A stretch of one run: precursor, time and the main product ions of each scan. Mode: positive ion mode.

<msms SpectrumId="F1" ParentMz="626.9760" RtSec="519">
<mzs>99.0824 115.0746 115.1111 117.0910 173.1527 175.1338 231.1940 233.1729 234.1758 255.1577 311.2194 349.2598 369.2627 371.2365 387.2708 427.3044 429.2794 485.3461 487.3221 543.3882 561.4000 601.4299</mzs>
<intensities>89 83 191 396 999 211 232 205 81 86 136 93 79 135 145 93 177 119 89 82 70 128</intensities>
</msms>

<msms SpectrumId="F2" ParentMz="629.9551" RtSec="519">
<mzs>115.1119 117.0910 173.1535 174.1555 175.1330 231.1925 233.1743 255.1556 311.2194 313.1958 369.2591 371.2379 387.2695 427.3050 429.2805 430.2828 445.3118 485.3461 487.3244 503.3562 543.3870 619.4420</mzs>
<intensities>454 449 999 134 278 189 264 87 133 107 138 252 106 104 215 95 115 116 120 85 101 101</intensities>
</msms>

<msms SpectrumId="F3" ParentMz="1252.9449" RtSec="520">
<mzs>99.0819 115.0742 115.1111 117.0913 118.0957 119.0853 157.1237 159.1378 173.1535 174.1587 175.1318 231.1957 232.1989 233.1738 249.2008 275.2258 289.2344 291.2133 347.2414 347.2800 348.2767 1252.9438</mzs>
<intensities>35 49 371 165 31 27 43 46 999 110 123 300 55 76 36 29 87 33 27 45 26 532</intensities>
</msms>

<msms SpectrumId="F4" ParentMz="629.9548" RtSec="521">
<mzs>115.1105 117.0908 173.1530 174.1570 175.1316 231.1928 233.1751 235.1800 255.1554 311.2189 313.2006 369.2601 371.2401 372.2417 387.2683 427.3038 429.2815 445.3134 485.3421 487.3236 503.3584 543.3873</mzs>
<intensities>325 539 999 117 165 177 279 91 220 393 94 232 199 106 183 206 252 182 101 206 124 245</intensities>
</msms>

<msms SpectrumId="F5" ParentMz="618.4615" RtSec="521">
<mzs>117.0910 157.1225 177.1290 184.9782 187.1650 225.1332 246.1166 268.0478 333.1636 334.1643 335.1843 361.2275 376.2192 393.9732 407.2285 412.3617 441.0075 455.9875 477.9907 540.0034 558.0237 615.4030</mzs>
<intensities>757 363 525 414 404 393 383 353 787 525 999 464 383 353 363 424 383 383 444 948 444 363</intensities>
</msms>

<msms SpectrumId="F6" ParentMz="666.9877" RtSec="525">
<mzs>101.0961 115.1100 117.0911 173.1538 174.1554 175.1317 231.1940 233.1736 255.1545 289.2384 309.2796 310.2836 311.2183 311.2941 369.2588 371.2356 427.3024 429.2788 487.3207 601.4182 660.4752 664.6158</mzs>
<intensities>187 424 568 999 365 336 621 249 164 195 401 247 252 686 447 190 185 393 182 172 182 234</intensities>
</msms>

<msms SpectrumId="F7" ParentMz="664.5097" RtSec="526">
<mzs>101.0962 115.1102 117.0919 173.1529 174.1580 175.1331 231.1940 233.1728 255.1581 309.2775 311.2211 311.2933 312.2980 369.2607 371.2428 387.2724 429.2801 447.2916 487.3190 543.3917 661.4621 662.4680</mzs>
<intensities>145 242 370 999 260 202 286 312 154 743 228 438 184 196 123 154 233 118 184 150 141 213</intensities>
</msms>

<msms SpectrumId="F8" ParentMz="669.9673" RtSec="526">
<mzs>115.1116 117.0899 173.1524 214.1533 231.1960 255.1573 311.2200 369.2590 370.2669 371.2411 411.3623 429.2790 430.2834 485.3522 503.3565 505.3325 543.3852 562.3939 563.3722 601.4351 621.4177 669.9684</mzs>
<intensities>36 29 112 18 40 15 32 37 17 22 19 38 15 14 17 18 20 15 14 15 17 999</intensities>
</msms>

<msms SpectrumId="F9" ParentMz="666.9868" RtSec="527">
<mzs>115.1105 117.0906 173.1533 174.1570 175.1329 185.1336 231.1947 233.1741 289.2343 309.2793 311.2207 311.2954 313.1996 369.2591 371.2365 387.2710 427.3025 429.2817 445.3134 485.3433 543.3868 621.4170</mzs>
<intensities>409 453 999 151 177 82 418 150 103 134 137 209 108 136 161 97 102 201 113 93 104 100</intensities>
</msms>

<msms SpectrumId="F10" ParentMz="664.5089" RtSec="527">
<mzs>115.0742 115.1120 117.0905 173.1527 174.1573 175.1318 176.1350 231.1940 233.1732 291.2158 309.2771 311.2173 311.2946 369.2606 371.2399 387.2714 429.2813 445.3105 485.3453 487.3252 543.3853 601.4275</mzs>
<intensities>85 415 400 999 168 243 90 321 347 151 170 85 171 87 168 121 160 87 98 117 104 92</intensities>
</msms>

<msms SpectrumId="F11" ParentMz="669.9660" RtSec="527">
<mzs>115.1114 117.0921 173.1528 174.1569 214.1530 231.1960 289.2368 311.2217 313.1956 369.2612 371.2403 387.2717 427.3037 429.2833 430.2827 445.3116 485.3429 487.3200 561.3963 601.4285 621.4252 669.9653</mzs>
<intensities>26 13 70 14 9 26 11 19 9 26 21 10 15 25 13 12 11 17 14 11 12 999</intensities>
</msms>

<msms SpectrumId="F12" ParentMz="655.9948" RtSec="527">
<mzs>115.0746 115.1117 116.1170 117.0906 157.1204 173.1535 174.1564 175.1317 184.8913 231.1959 233.1754 289.2430 311.2213 312.2209 371.2371 387.2727 401.2250 429.2831 487.3230 503.3463 543.3890 561.3918</mzs>
<intensities>120 318 60 372 75 999 99 260 61 168 177 61 74 86 144 87 75 250 103 64 86 60</intensities>
</msms>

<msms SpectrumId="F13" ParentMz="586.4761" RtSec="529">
<mzs>117.0896 152.1546 153.0722 163.0710 167.1051 182.0858 189.1095 204.1556 205.0900 227.1269 284.2849 288.1762 289.1574 303.1944 317.1717 318.1740 383.3575 389.2427 409.2718 425.2047 563.3644 586.4717</mzs>
<intensities>373 203 149 149 141 157 153 149 162 141 149 174 141 157 949 236 170 186 162 166 195 999</intensities>
</msms>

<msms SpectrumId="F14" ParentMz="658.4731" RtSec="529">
<mzs>99.0817 115.0756 115.1116 116.1148 117.0903 173.1529 174.1575 175.1307 231.1949 233.1739 289.2319 311.2212 313.1973 369.2599 371.2397 387.2715 427.3005 429.2805 445.3121 487.3204 503.3507 543.3869</mzs>
<intensities>95 91 433 80 420 999 113 221 258 235 83 160 82 152 226 112 124 291 155 156 83 97</intensities>
</msms>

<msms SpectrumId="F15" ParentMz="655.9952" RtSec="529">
<mzs>99.0807 115.0730 115.1118 117.0904 173.1526 174.1564 175.1328 231.1958 233.1730 311.2167 369.2592 370.2626 371.2407 387.2686 427.3003 429.2818 445.3112 485.3437 487.3206 503.3522 543.3831 601.4250</mzs>
<intensities>88 87 466 430 999 93 297 198 270 104 187 61 156 122 99 181 67 100 84 69 88 71</intensities>
</msms>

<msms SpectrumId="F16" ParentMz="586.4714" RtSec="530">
<mzs>109.0652 110.0741 115.0752 123.1152 145.1024 155.0920 227.1232 233.1645 234.1865 296.3130 302.1781 305.1710 307.1852 315.2689 317.1760 329.1652 389.2545 409.3507 409.7841 437.3764 557.3549 586.4694</mzs>
<intensities>115 90 104 101 104 87 136 90 109 87 115 172 112 93 191 87 93 90 101 96 101 999</intensities>
</msms>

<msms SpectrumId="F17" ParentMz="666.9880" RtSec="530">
<mzs>115.1115 117.0907 173.1531 174.1566 175.1319 185.1332 214.1547 231.1950 233.1748 289.2365 311.2186 369.2592 371.2397 387.2703 427.3026 429.2807 445.3121 485.3432 487.3232 543.3851 601.4265 621.4180</mzs>
<intensities>484 322 999 103 126 97 70 321 164 90 82 153 193 131 72 229 108 66 70 63 61 64</intensities>
</msms>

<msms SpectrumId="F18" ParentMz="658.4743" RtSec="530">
<mzs>115.1119 117.0907 173.1533 174.1562 175.1320 231.1939 233.1744 311.2190 313.1986 369.2616 371.2388 372.2386 387.2691 427.3030 429.2837 430.2867 445.3111 485.3435 487.3264 488.3260 503.3505 543.3840</mzs>
<intensities>456 420 999 203 305 347 205 252 109 270 302 117 142 105 219 89 140 141 141 91 131 146</intensities>
</msms>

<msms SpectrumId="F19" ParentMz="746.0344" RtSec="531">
<mzs>117.0930 157.1217 206.1358 215.1637 233.1730 247.2336 273.2075 291.2138 293.1989 295.1492 331.2546 371.2347 411.2726 427.2659 429.2797 487.3191 579.4324 669.4669 669.9688 742.5707 742.9992 744.4957</mzs>
<intensities>214 999 139 200 309 143 200 194 156 156 170 156 150 153 173 235 143 540 177 153 160 302</intensities>
</msms>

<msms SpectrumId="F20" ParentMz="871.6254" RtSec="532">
<mzs>117.0905 175.1327 176.1326 186.1233 233.1738 244.1726 291.2175 292.2230 313.1988 387.2267 389.2509 429.2797 469.3998 505.3354 661.4650 669.4669 675.4935 677.4526 737.4920 795.5516 869.5711 869.6384</mzs>
<intensities>885 847 218 322 999 204 426 208 350 256 317 303 208 260 402 208 208 251 270 213 256 208</intensities>
</msms>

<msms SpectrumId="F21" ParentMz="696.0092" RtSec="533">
<mzs>83.0568 87.0445 101.0712 109.1021 115.1109 139.0747 149.1025 173.0907 173.1550 183.1051 233.1730 249.1946 276.8906 360.9883 427.3037 429.2767 487.3242 669.9632 693.3872 693.4550 693.4969 694.4852</mzs>
<intensities>345 318 523 355 560 355 355 411 999 775 784 401 327 392 495 355 486 486 355 504 859 336</intensities>
</msms>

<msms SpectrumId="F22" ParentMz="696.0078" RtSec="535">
<mzs>115.1119 117.0896 173.1534 174.1566 175.1330 176.1356 231.1950 232.1991 233.1754 255.1556 289.2354 291.2171 311.2193 371.2370 387.2661 407.3057 427.2970 429.2839 445.3156 487.3240 601.4260 679.4486</mzs>
<intensities>434 418 999 142 379 154 479 162 209 131 127 153 175 187 124 133 141 156 121 150 134 119</intensities>
</msms>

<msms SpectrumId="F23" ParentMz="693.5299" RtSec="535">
<mzs>115.0767 115.1116 117.0910 173.1533 174.1559 175.1320 185.1343 231.1941 233.1745 234.1786 289.2341 313.1996 369.2578 371.2400 379.2431 380.2478 429.2826 445.3104 487.3208 543.3816 561.4006 691.5397</mzs>
<intensities>66 207 391 999 115 222 77 401 272 99 121 98 97 75 112 72 193 66 81 86 66 158</intensities>
</msms>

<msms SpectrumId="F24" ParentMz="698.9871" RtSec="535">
<mzs>115.1114 117.0896 173.1525 185.1319 231.1935 232.1998 233.1769 289.2357 311.2162 369.2625 371.2401 387.2711 417.2253 427.3007 429.2816 445.3146 485.3439 487.3216 543.3869 561.4003 563.3726 698.9871</mzs>
<intensities>46 25 130 18 36 16 20 26 27 25 29 20 16 28 30 16 23 16 25 21 17 999</intensities>
</msms>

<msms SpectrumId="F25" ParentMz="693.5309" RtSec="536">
<mzs>99.0801 115.0753 115.1114 116.1143 117.0910 173.1533 174.1564 175.1322 185.1326 231.1953 233.1748 289.2351 291.2178 311.2184 369.2611 371.2403 387.2667 427.3020 429.2831 445.3098 487.3245 503.3541</mzs>
<intensities>58 50 313 66 268 999 113 150 52 218 262 83 65 86 89 145 70 68 123 62 83 54</intensities>
</msms>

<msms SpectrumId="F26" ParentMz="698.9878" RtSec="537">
<mzs>115.1122 117.0908 173.1534 174.1573 185.1350 214.1556 231.1940 255.1555 311.2202 369.2601 371.2401 372.2411 387.2690 427.3021 429.2800 445.3139 485.3443 487.3229 543.3816 545.3679 679.4559 698.9881</mzs>
<intensities>37 24 93 11 13 12 33 11 15 18 24 9 8 12 24 15 17 17 9 12 14 999</intensities>
</msms>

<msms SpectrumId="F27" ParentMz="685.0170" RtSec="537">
<mzs>99.0788 115.1116 117.0911 159.1363 173.1524 174.1545 175.1300 176.1366 231.1948 233.1746 255.1596 311.2175 312.2207 369.2556 371.2388 401.2296 429.2814 445.3106 485.3492 503.3543 543.3879 601.4250</mzs>
<intensities>105 379 384 67 999 67 160 102 230 276 73 179 68 150 72 139 149 93 78 67 68 79</intensities>
</msms>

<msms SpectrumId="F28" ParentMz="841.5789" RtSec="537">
<mzs>87.0442 115.0745 117.0932 139.0710 175.1344 203.1277 228.1312 229.1399 233.1762 253.2121 313.1722 319.2361 341.1789 377.2484 399.2318 417.2384 429.2918 649.4108 698.4915 698.9876 839.5626 841.5697</mzs>
<intensities>999 320 258 247 281 769 292 230 292 370 236 309 286 314 247 264 314 236 270 247 376 645</intensities>
</msms>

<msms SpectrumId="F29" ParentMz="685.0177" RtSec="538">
<mzs>115.0754 115.1121 116.1158 117.0911 118.0934 173.1531 174.1550 175.1324 231.1944 233.1748 311.2178 369.2614 371.2365 387.2706 427.3047 429.2831 487.3209 503.3572 543.3887 545.3633 601.4245 683.4873</mzs>
<intensities>102 541 145 570 92 999 112 280 363 303 242 125 215 184 112 164 129 114 113 92 130 98</intensities>
</msms>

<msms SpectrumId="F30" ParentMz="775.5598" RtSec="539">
<mzs>115.0732 117.0890 157.1231 175.1345 185.1410 206.1418 215.1644 216.1663 233.1760 291.2103 353.2268 371.2398 372.2583 377.1957 429.2815 469.3169 698.4898 698.9933 701.4836 737.5090 773.5082 773.5638</mzs>
<intensities>282 278 999 194 116 177 209 129 202 119 194 141 149 151 189 184 308 136 121 131 119 164</intensities>
</msms>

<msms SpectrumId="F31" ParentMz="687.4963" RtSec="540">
<mzs>99.0783 115.0752 115.1116 117.0904 173.1535 174.1570 175.1321 231.1941 233.1747 311.2203 313.1968 369.2621 371.2395 387.2721 427.3037 429.2820 485.3508 543.3853 545.3693 601.4279 685.4389 685.5115</mzs>
<intensities>80 70 294 248 999 85 162 257 158 187 70 111 150 104 123 129 87 71 82 76 79 155</intensities>
</msms>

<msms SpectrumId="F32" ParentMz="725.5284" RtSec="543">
<mzs>115.0747 115.1127 117.0888 173.1522 174.1564 175.1354 231.1958 233.1710 279.1223 311.2174 370.2576 371.2336 427.3040 429.2823 445.3134 487.3186 503.3558 545.3573 621.4002 679.4645 698.4761 723.5324</mzs>
<intensities>344 440 647 999 204 216 735 444 320 188 208 428 244 204 348 188 232 256 196 224 404 192</intensities>
</msms>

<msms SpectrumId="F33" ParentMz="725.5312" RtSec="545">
<mzs>115.1110 117.0893 173.1536 174.1566 175.1319 185.1342 231.1945 233.1753 289.2375 311.2237 369.2600 370.2616 371.2383 429.2798 430.2890 445.3101 487.3264 503.3547 505.3370 561.3982 601.4282 725.5229</mzs>
<intensities>299 244 999 126 138 125 575 108 127 104 116 86 241 256 80 81 94 89 104 106 81 88</intensities>
</msms>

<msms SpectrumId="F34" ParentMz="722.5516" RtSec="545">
<mzs>115.0756 115.1118 117.0911 157.1215 173.1534 174.1555 175.1316 214.1603 231.1951 232.1984 233.1771 289.2383 291.2176 311.2170 369.2610 371.2411 372.2383 427.2947 429.2826 445.3150 487.3235 719.4955</mzs>
<intensities>103 216 268 73 999 144 162 55 310 59 185 58 61 83 149 100 75 59 160 79 98 68</intensities>
</msms>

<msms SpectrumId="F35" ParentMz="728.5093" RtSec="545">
<mzs>115.1107 116.1166 117.0908 173.1534 174.1564 231.1946 233.1716 289.2355 311.2188 369.2613 371.2427 387.2712 389.2483 427.3001 428.3069 429.2795 430.2865 445.3087 485.3458 487.3214 503.3534 728.5099</mzs>
<intensities>94 28 26 212 28 98 44 30 37 29 65 45 35 26 28 77 32 33 38 35 39 999</intensities>
</msms>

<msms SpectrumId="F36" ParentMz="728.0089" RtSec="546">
<mzs>115.1117 117.0906 173.1532 174.1559 185.1344 214.1545 231.1949 255.1551 289.2384 311.2194 369.2613 371.2380 387.2693 427.3021 429.2833 445.3140 485.3441 487.3261 503.3547 545.3668 621.4156 728.0090</mzs>
<intensities>29 19 96 10 16 18 45 11 17 17 9 30 12 19 28 16 15 12 12 9 9 999</intensities>
</msms>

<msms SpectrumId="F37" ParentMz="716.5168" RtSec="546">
<mzs>115.0747 115.1114 117.0910 173.1533 174.1588 175.1328 231.1934 233.1714 289.2354 361.2288 369.2613 371.2386 427.3029 429.2805 430.2881 445.3083 485.3432 487.3248 488.3297 543.3727 677.4803 713.5311</mzs>
<intensities>151 272 324 999 323 130 334 159 120 91 89 232 99 110 124 156 182 150 102 119 96 122</intensities>
</msms>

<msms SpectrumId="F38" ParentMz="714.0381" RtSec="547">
<mzs>115.0753 115.1115 117.0905 173.1547 174.1568 175.1349 231.1929 232.2016 233.1750 255.1531 291.2135 311.2196 369.2649 371.2408 387.2669 417.2277 427.3011 429.2793 445.3117 487.3192 543.3813 711.5411</mzs>
<intensities>129 491 609 999 175 141 277 126 416 104 111 133 98 130 98 129 123 206 102 101 95 98</intensities>
</msms>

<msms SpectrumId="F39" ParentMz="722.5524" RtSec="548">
<mzs>115.1113 117.0909 173.1532 174.1565 175.1328 214.1538 231.1948 233.1738 255.1567 289.2361 291.2153 311.2197 347.2774 369.2607 371.2387 427.3012 429.2821 445.3128 485.3467 487.3246 543.3856 659.4699</mzs>
<intensities>388 325 999 100 202 52 343 256 54 107 83 83 57 55 86 61 134 82 58 76 59 56</intensities>
</msms>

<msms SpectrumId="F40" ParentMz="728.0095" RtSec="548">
<mzs>115.1107 117.0906 173.1532 174.1564 185.1332 214.1550 231.1953 243.1763 289.2370 311.2203 369.2607 371.2411 387.2718 427.3014 429.2819 445.3117 485.3444 487.3230 543.3884 619.4427 679.4587 728.0096</mzs>
<intensities>35 22 83 15 12 20 30 6 12 11 13 19 11 8 22 11 8 11 9 6 7 999</intensities>
</msms>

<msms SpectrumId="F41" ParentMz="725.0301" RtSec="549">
<mzs>115.1115 117.0911 173.1531 174.1565 175.1324 185.1335 214.1546 231.1944 233.1740 289.2375 311.2180 313.1972 347.2788 369.2616 371.2399 387.2721 427.3034 429.2823 445.3148 485.3452 487.3220 601.4287</mzs>
<intensities>452 287 999 113 113 105 120 305 209 93 111 60 63 115 133 82 64 124 71 76 74 57</intensities>
</msms>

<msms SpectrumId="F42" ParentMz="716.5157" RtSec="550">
<mzs>115.0740 115.1118 117.0908 173.1533 174.1551 175.1330 231.1953 233.1736 289.2334 291.2142 313.1987 369.2613 370.2646 371.2400 429.2804 430.2852 445.3148 485.3471 487.3229 543.3833 619.4323 675.4661</mzs>
<intensities>101 672 444 999 88 189 233 190 97 118 85 137 102 224 260 82 84 98 108 89 93 96</intensities>
</msms>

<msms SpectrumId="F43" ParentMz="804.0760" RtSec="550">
<mzs>99.0806 115.0740 117.0904 157.1217 157.1623 215.1624 233.1724 255.1501 273.2033 291.2116 343.2277 371.2422 404.2439 429.2825 449.2097 469.3265 487.3134 621.4291 727.5114 801.4196 801.5840 804.0707</mzs>
<intensities>91 123 236 999 102 195 91 91 143 99 91 97 91 192 112 97 110 91 136 121 166 128</intensities>
</msms>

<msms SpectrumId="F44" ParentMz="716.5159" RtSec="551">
<mzs>81.0722 101.0924 115.0765 115.1109 117.0897 173.1529 174.1572 175.1335 231.1955 233.1766 283.2612 311.2172 313.1975 369.2612 371.2411 387.2681 429.2816 485.3412 487.3240 543.3783 601.4262 677.4758</mzs>
<intensities>78 101 88 551 310 999 108 126 365 150 79 209 105 148 201 167 215 92 146 120 84 120</intensities>
</msms>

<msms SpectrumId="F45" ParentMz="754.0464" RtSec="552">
<mzs>115.0924 115.1088 117.0895 173.1546 174.1589 175.1340 211.1029 227.1989 231.1940 232.2027 255.1552 339.2915 387.2686 425.1193 427.2953 445.2979 487.3153 680.4653 727.5069 728.0089 751.5547 751.5915</mzs>
<intensities>209 452 378 999 259 378 189 542 696 348 244 214 229 204 313 199 199 199 259 263 358 244</intensities>
</msms>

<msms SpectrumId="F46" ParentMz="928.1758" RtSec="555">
<mzs>115.0736 115.1108 116.1159 117.0915 145.1002 157.1194 173.1538 174.1568 175.1334 231.1962 233.1727 272.2005 291.2148 369.2630 389.2518 407.3091 429.2810 447.2896 561.3544 561.3969 735.5024 737.5016</mzs>
<intensities>138 479 120 178 145 181 999 153 153 535 484 135 283 163 125 133 155 138 199 127 122 158</intensities>
</msms>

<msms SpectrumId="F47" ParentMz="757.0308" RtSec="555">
<mzs>115.1119 117.0910 173.1535 174.1579 185.1338 214.1542 231.1954 233.1719 243.1764 289.2381 347.2785 369.2562 371.2391 387.2709 427.3017 429.2838 430.2846 447.2892 485.3469 487.3258 543.3848 757.0313</mzs>
<intensities>57 25 131 15 25 18 75 14 24 17 14 19 45 16 23 35 14 14 27 23 16 999</intensities>
</msms>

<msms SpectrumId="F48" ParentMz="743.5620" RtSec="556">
<mzs>87.0419 115.1113 117.0907 173.1528 174.1559 175.1342 231.1962 233.1750 255.1589 291.2158 307.2544 309.2800 311.2199 369.2561 371.2407 387.2750 427.3002 429.2767 445.3123 485.2903 487.3175 741.5333</mzs>
<intensities>96 268 350 999 142 294 252 178 146 116 112 180 102 120 168 104 120 166 126 194 108 282</intensities>
</msms>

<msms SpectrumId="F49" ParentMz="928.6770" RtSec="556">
<mzs>87.0464 115.0769 115.1101 117.0920 173.1529 175.1334 206.1501 231.1988 233.1723 243.1788 249.2074 255.1566 289.2366 291.2141 301.2206 369.2631 371.2479 427.3042 429.2838 545.3789 911.6343 926.7266</mzs>
<intensities>514 566 573 654 999 948 492 727 367 375 448 419 478 389 367 419 389 353 411 404 566 389</intensities>
</msms>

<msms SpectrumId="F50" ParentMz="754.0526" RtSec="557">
<mzs>115.1112 117.0909 173.1533 174.1574 175.1332 185.1328 214.1549 231.1953 233.1751 243.1767 289.2378 311.2192 347.2807 369.2610 371.2402 387.2718 429.2828 445.3125 485.3461 487.3237 543.3867 737.5057</mzs>
<intensities>353 281 999 123 106 100 132 303 176 66 77 88 47 91 137 66 151 55 61 77 73 54</intensities>
</msms>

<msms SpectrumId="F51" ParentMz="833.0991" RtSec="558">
<mzs>99.0832 100.0846 115.0749 117.0930 157.1222 175.1313 215.1646 216.1680 233.1794 255.2367 273.2023 291.2142 295.1883 313.1967 371.2411 429.2758 585.3885 756.5346 757.0283 829.5817 830.5950 831.5898</mzs>
<intensities>194 222 265 293 999 198 646 169 236 173 212 159 205 180 173 272 162 275 201 159 159 297</intensities>
</msms>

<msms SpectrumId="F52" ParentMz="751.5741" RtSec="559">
<mzs>115.1114 117.0910 173.1535 174.1571 175.1324 185.1352 231.1953 232.1995 233.1744 289.2370 291.2159 311.2183 347.2792 369.2612 371.2403 387.2737 427.3019 429.2817 487.3222 543.3846 561.3954 737.5055</mzs>
<intensities>265 222 999 91 151 44 246 51 199 70 43 68 44 63 87 52 41 95 45 50 42 45</intensities>
</msms>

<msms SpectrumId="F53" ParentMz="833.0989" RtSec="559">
<mzs>99.0807 157.1225 158.1250 175.1355 215.1657 233.1760 234.1779 273.2109 281.1383 291.2157 389.2448 461.2122 469.3030 527.3563 561.4020 603.4032 737.5184 756.5296 757.0338 795.5547 830.5856 830.5992</mzs>
<intensities>367 999 140 159 427 165 122 197 119 178 165 119 119 143 165 140 122 130 127 124 119 143</intensities>
</msms>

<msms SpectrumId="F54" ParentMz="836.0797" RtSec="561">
<mzs>87.0493 109.0654 115.0764 157.1224 173.1579 176.7912 183.1089 215.1652 255.1211 255.1531 262.1985 295.1496 307.1438 389.2473 429.2769 430.2842 756.5353 757.0294 757.5240 757.5736 833.6399 836.0721</mzs>
<intensities>136 136 250 371 204 189 140 178 136 220 148 151 136 208 178 189 242 443 212 201 148 999</intensities>
</msms>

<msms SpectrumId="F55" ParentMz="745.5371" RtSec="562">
<mzs>115.1110 116.1176 117.0906 173.1538 174.1568 175.1354 231.1963 233.1728 244.1647 255.1233 309.2767 311.2187 361.2383 369.2620 371.2404 372.2427 429.2833 485.3386 543.3876 617.4164 743.5306 745.5372</mzs>
<intensities>464 303 704 999 195 179 388 377 148 166 274 206 177 253 208 150 332 171 158 195 248 195</intensities>
</msms>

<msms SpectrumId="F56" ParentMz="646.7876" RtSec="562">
<mzs>117.0897 118.0920 157.1242 175.1327 183.0602 233.1747 291.2099 313.1974 331.2082 331.2585 361.2361 380.2453 387.2372 389.2515 447.2936 467.3073 503.3194 505.3301 553.3701 563.3728 621.4069 643.4916</mzs>
<intensities>912 283 427 248 254 421 312 266 318 237 999 323 312 341 659 318 214 399 214 306 248 219</intensities>
</msms>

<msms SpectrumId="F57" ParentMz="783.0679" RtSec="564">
<mzs>115.1125 117.0899 173.1528 174.1571 175.1311 185.1367 214.1566 231.1945 233.1726 281.2486 347.2747 369.2668 371.2357 387.2745 388.2662 407.2999 429.2760 543.3911 659.4739 733.5135 739.0117 781.5479</mzs>
<intensities>361 322 999 223 150 129 143 410 350 145 200 143 210 113 115 117 122 260 136 110 131 120</intensities>
</msms>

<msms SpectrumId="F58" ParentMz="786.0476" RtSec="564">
<mzs>115.1101 173.1523 203.1242 231.1946 233.1721 243.1735 289.2349 369.2618 370.2628 371.2364 387.2718 427.3042 429.2792 445.3104 485.3400 487.3218 659.4714 737.5036 757.0043 783.5787 784.0718 786.0482</mzs>
<intensities>26 230 31 65 40 27 38 45 32 49 26 41 38 27 31 27 25 27 26 25 26 999</intensities>
</msms>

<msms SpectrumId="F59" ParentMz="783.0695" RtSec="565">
<mzs>115.1107 117.0900 173.1525 174.1581 175.1319 185.1318 231.1937 232.1969 233.1726 249.2054 255.1523 289.2362 301.2105 311.2203 347.2767 369.2604 371.2368 387.2679 429.2802 430.2823 445.3102 487.3214</mzs>
<intensities>573 293 999 174 167 93 374 78 284 69 119 146 87 81 121 134 210 71 141 75 89 89</intensities>
</msms>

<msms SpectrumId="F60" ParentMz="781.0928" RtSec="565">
<mzs>115.1107 116.1139 117.0892 133.0861 157.1235 173.1526 174.1561 175.1321 231.1944 233.1730 249.2028 289.2375 291.2147 311.2166 369.2563 371.2379 372.2434 387.2706 427.3012 429.2769 430.2837 487.3217</mzs>
<intensities>424 112 345 81 103 999 160 192 382 481 75 236 91 92 147 253 89 79 82 207 79 97</intensities>
</msms>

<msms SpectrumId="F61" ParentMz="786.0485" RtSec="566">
<mzs>115.1107 117.0911 173.1530 174.1557 175.1331 231.1933 232.1984 233.1746 255.1563 289.2349 369.2606 371.2419 387.2699 427.3039 429.2841 445.3109 485.3430 487.3192 503.3522 545.3644 659.4634 786.0482</mzs>
<intensities>65 34 154 36 20 62 20 36 32 46 45 36 36 20 33 28 21 26 19 19 20 999</intensities>
</msms>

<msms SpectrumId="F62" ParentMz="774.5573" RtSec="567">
<mzs>115.1117 117.0886 123.0424 173.1529 174.1566 175.1326 231.1976 233.1752 234.1775 255.1568 289.2401 313.2007 330.1613 371.2397 429.2872 487.3425 543.3753 601.4380 603.4152 771.5693 772.5715 774.5522</mzs>
<intensities>517 233 105 999 330 121 228 168 155 190 95 144 110 170 336 153 140 157 101 116 121 179</intensities>
</msms>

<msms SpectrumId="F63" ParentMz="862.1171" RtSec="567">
<mzs>99.0802 115.0764 157.1215 158.1240 173.1559 175.1320 177.1169 215.1654 233.1729 291.2103 331.2550 349.2650 371.2358 411.2649 469.3076 545.3655 585.3890 612.4034 786.0479 792.5853 793.5959 859.6415</mzs>
<intensities>317 335 999 245 231 263 170 426 339 177 173 191 141 144 159 170 206 144 209 159 209 343</intensities>
</msms>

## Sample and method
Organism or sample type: Homo sapiens
Instrument: maXis
Study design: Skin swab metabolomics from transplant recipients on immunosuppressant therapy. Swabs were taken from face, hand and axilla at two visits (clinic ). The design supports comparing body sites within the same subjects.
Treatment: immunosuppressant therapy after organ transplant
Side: Left
Clinical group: transplant recipients, chronic illness
Method: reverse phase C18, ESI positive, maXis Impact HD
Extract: methanol 100%
Material: face skin swab
Time: lab visit
Dataset: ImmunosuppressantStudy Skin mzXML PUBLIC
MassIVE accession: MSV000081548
